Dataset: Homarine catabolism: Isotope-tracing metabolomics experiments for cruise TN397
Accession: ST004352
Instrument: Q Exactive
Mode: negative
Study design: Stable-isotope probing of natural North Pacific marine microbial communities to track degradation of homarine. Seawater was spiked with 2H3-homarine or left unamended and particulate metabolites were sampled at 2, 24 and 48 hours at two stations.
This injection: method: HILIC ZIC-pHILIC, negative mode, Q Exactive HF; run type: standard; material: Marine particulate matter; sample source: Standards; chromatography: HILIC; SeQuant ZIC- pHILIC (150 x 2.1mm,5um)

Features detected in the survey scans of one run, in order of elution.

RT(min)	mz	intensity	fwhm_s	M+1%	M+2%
11.39	95.0240	3.8e5	77	-	-
11.39	76.9869	3.1e5	7	-	-
11.39	89.0134	1.7e5	18	-	-
11.39	156.0561	8.8e4	14	-	-
11.39	107.0370	8.2e4	15	-	-
11.39	188.0575	7.4e4	31	-	-
11.39	159.0305	6.5e4	7	-	-
11.39	239.1060	6.4e4	10	-	-
11.39	115.0139	5.5e4	22	-	-
11.39	96.0193	5.4e4	18	-	-
11.39	230.1048	5.3e4	18	-	-
11.39	123.0303	5.2e4	10	-	-
11.39	99.0553	4.1e4	7	-	-
11.39	125.0712	4.1e4	38	-	-
11.41	112.9983	1.7e5	42	-	-
11.41	127.0504	1.2e5	23	-	-
11.41	93.0196	8.9e4	13	-	-
11.41	68.0243	8.8e4	16	-	-
11.41	150.0302	8.3e4	17	-	-
11.41	141.0007	7.4e4	23	-	-
11.41	82.9599	7.3e4	14	-	-
11.41	116.0344	5.5e4	56	-	-
11.41	176.0574	5.4e4	26	-	-
11.41	168.0147	5.1e4	12	-	-
11.41	208.9345	4.3e4	18	-	-
11.41	226.0736	4.1e4	6	-	-
11.42	61.9960	5.2e5	51	-	-
11.42	91.0210	2.4e5	259	-	-
11.42	210.0593	1.1e5	20	-	-
11.42	155.0346	9.0e4	14	-	-
11.42	112.0142	8.3e4	13	-	-
11.42	115.0503	6.2e4	6	-	-
11.42	157.0115	5.1e4	45	-	-
11.42	176.0825	4.9e4	55	-	-
11.42	122.0714	4.9e4	24	-	-
11.42	190.9744	4.1e4	10	-	-
11.44	81.0447	5.1e5	39	-	-
11.44	93.0335	4.8e5	17	-	-
11.44	137.0236	2.1e5	12	-	-
11.44	61.0270	1.0e5	38	-	-
11.44	119.0354	5.2e4	18	-	-
11.44	185.0412	4.7e4	13	-	-
11.44	232.9250	4.4e4	13	-	-
11.45	96.9764	3.7e5	141	-	-
11.45	115.0391	1.5e5	18	-	-
11.45	88.0029	1.0e5	11	-	-
11.45	111.0441	8.7e4	20	-	-
11.45	77.9685	6.6e4	43	-	-
11.47	205.0729	5.3e4	11	-	-
11.48	347.0112	6.2e4	11	-	-
11.48	93.0277	4.6e4	23	-	-
11.50	61.0100	7.3e4	29	-	-
11.51	97.0397	2.4e5	5	-	-
11.53	128.0093	4.9e4	32	-	-
11.54	121.0287	1.6e5	101	-	-
11.54	61.0063	5.4e4	17	-	-
11.56	131.0454	3.5e5	13	-	-
11.56	215.0741	8.3e4	40	-	-
11.56	188.0937	4.3e4	15	-	-
11.57	61.0175	3.6e5	5	-	-
11.57	165.0188	1.5e5	31	-	-
11.57	61.0025	1.5e5	16	-	-
11.57	174.9543	8.8e4	10	-	-
11.57	205.1596	5.7e4	79	-	-
11.59	88.0393	5.7e5	7	-	-
11.59	318.0965	5.3e5	10	12	-
11.59	197.0217	1.3e5	10	-	-
11.59	79.0290	5.3e4	12	-	-
11.59	171.1385	4.4e4	6	-	-
11.59	122.0715	4.1e4	7	-	-
11.60	61.0166	4.5e5	7	-	-
11.60	169.0978	4.8e4	24	-	-
11.62	171.0059	4.7e5	11	-	-
11.62	130.0613	3.5e5	11	-	-
11.62	211.0737	4.5e4	5	-	-
11.64	97.0648	1.5e5	13	-	-
11.64	170.0417	8.5e4	10	-	-
11.64	214.0793	6.8e4	32	-	-
11.64	228.0698	4.9e4	14	-	-
11.65	256.0959	1.4e5	10	-	-
11.65	141.0549	7.7e4	22	-	-
11.65	196.0626	6.3e4	12	-	-
11.65	132.0195	4.2e4	6	-	-
11.67	61.0360	7.4e4	15	-	-
11.67	61.0099	6.7e4	29	-	-
11.68	185.0454	1.1e5	21	-	-
11.74	172.9764	5.9e4	37	-	-
11.74	137.0541	5.2e4	13	-	-
11.77	61.0270	8.7e4	22	-	-
11.77	152.9704	6.0e4	89	-	-
11.79	134.9695	5.1e4	16	-	-
11.79	150.9374	4.4e4	9	-	-
11.82	191.0571	4.2e4	26	-	-
11.83	135.0192	4.8e4	30	-	-
11.85	61.0167	4.6e5	7	-	-
11.85	61.0025	1.8e5	5	-	-
11.85	68.0243	5.3e4	8	-	-
11.89	78.9579	9.8e4	30	-	-
11.89	149.0542	5.8e4	58	-	-
11.91	108.0193	2.5e5	18	-	-
11.91	61.0269	8.2e4	16	-	-
11.91	144.0145	5.4e4	18	-	-
11.93	91.0210	2.2e5	101	-	-
11.93	116.9276	2.2e5	173	-	-
11.93	383.0445	4.7e4	11	-	-
11.94	343.0641	1.2e5	17	-	-
11.94	138.0188	6.0e4	59	-	-
11.94	221.9995	6.0e4	17	-	-
11.96	81.0447	5.0e5	22	-	-
11.96	245.0868	1.2e5	16	-	-
11.96	108.0445	4.8e4	38	-	-
11.96	125.0711	4.8e4	5	-	-
11.97	82.0400	5.9e5	23	-	-
11.97	176.0574	6.4e4	27	-	-
11.97	206.9524	5.7e4	35	-	-
12.00	176.0256	1.1e5	18	-	-
12.00	210.0593	4.5e4	8	-	-
12.02	104.0343	2.0e5	18	-	-
12.02	114.0551	5.4e4	43	-	-
12.02	177.0415	4.2e4	9	-	-
12.03	225.0893	1.0e5	15	-	-
12.03	116.0344	5.0e4	23	-	-
12.03	149.0349	4.5e4	12	-	-
12.03	229.0844	4.5e4	21	-	-
12.05	123.0555	4.3e5	107	-	-
12.05	134.9598	1.7e5	147	-	-
12.05	143.0454	5.0e4	14	-	-
12.06	241.0846	4.6e4	9	-	-
12.08	126.0300	5.4e4	74	-	-
12.10	76.9869	4.8e5	4	-	-
12.10	86.0236	4.6e5	138	-	-
12.10	353.0602	3.6e5	27	12	-
12.10	97.0397	3.4e5	43	-	-
12.10	108.0193	3.2e5	12	-	-
12.10	76.0029	2.4e5	6	-	-
12.10	116.0245	2.1e5	44	-	-
12.10	85.0397	7.9e4	18	-	-
12.10	147.0303	7.0e4	18	-	-
12.10	123.0667	6.5e4	45	-	-
12.10	230.1049	6.0e4	63	-	-
12.10	137.0541	4.9e4	46	-	-
12.11	200.0574	6.1e4	70	-	-
12.11	141.0661	4.7e4	18	-	-
12.11	153.0298	4.5e4	9	-	-
12.11	164.0653	4.3e4	13	-	-
12.13	232.0841	4.6e4	5	-	-
12.14	363.0792	8.8e4	10	-	-
12.14	188.0937	5.7e4	66	-	-
12.14	78.9178	5.5e4	25	-	-
12.14	190.0618	4.8e4	15	-	-
12.14	172.0704	4.2e4	18	-	-
12.14	201.0891	4.2e4	18	-	-
12.16	76.9689	4.6e5	50	-	-
12.16	61.0095	6.3e4	23	-	-
12.16	199.0735	5.0e4	24	-	-
12.17	105.0448	5.0e5	5	-	-
12.17	61.0359	9.2e4	23	-	-
12.17	404.1051	8.2e4	10	-	-
12.17	176.0825	5.8e4	63	-	-
12.17	172.0511	4.4e4	17	-	-
12.19	306.0771	4.9e5	14	11	-
12.22	99.0553	5.0e4	8	-	-
12.23	214.0803	5.0e4	26	-	-
12.23	83.9931	4.8e4	8	-	-
12.26	128.0345	1.3e5	16	-	-
12.26	147.0557	5.1e4	20	-	-
12.26	123.0303	4.5e4	16	-	-
12.28	105.0448	5.9e5	6	-	-
12.28	102.0550	1.4e5	12	-	-
12.28	121.0591	5.3e4	66	-	-
12.30	123.0191	1.2e5	10	-	-
12.30	186.0254	8.9e4	8	-	-
12.30	97.0033	6.8e4	38	-	-
12.31	160.0622	1.1e5	12	-	-
12.31	61.0044	9.6e4	32	-	-
12.33	124.0064	2.1e5	8	-	-
12.33	206.0090	9.8e4	8	-	-
12.33	136.0143	4.5e4	7	-	-
12.34	61.0270	9.8e4	30	-	-
12.34	156.9426	4.8e4	44	-	-
12.37	61.0103	6.8e4	23	-	-
12.37	213.0733	6.0e4	26	-	-
12.37	77.9685	5.0e4	16	-	-
12.37	160.0702	4.4e4	7	-	-
12.39	203.0559	2.4e5	12	-	-
12.42	76.9869	4.5e5	5	-	-
12.42	115.0503	7.0e4	93	-	-
12.42	108.0323	4.4e4	11	-	-
12.42	165.0411	4.1e4	8	-	-
12.44	95.9791	3.6e5	43	-	-
12.44	135.0304	9.1e4	42	-	-
12.45	99.0553	4.5e4	20	-	-
12.47	132.0292	6.2e4	8	-	-
12.48	61.0175	4.6e5	5	-	-
12.48	95.0240	4.5e5	33	-	-
12.48	190.0619	6.3e4	5	-	-
12.48	176.0574	6.1e4	40	-	-
12.48	141.0661	4.7e4	23	-	-
12.48	112.0506	4.3e4	31	-	-
12.50	131.0817	5.7e5	12	8	-
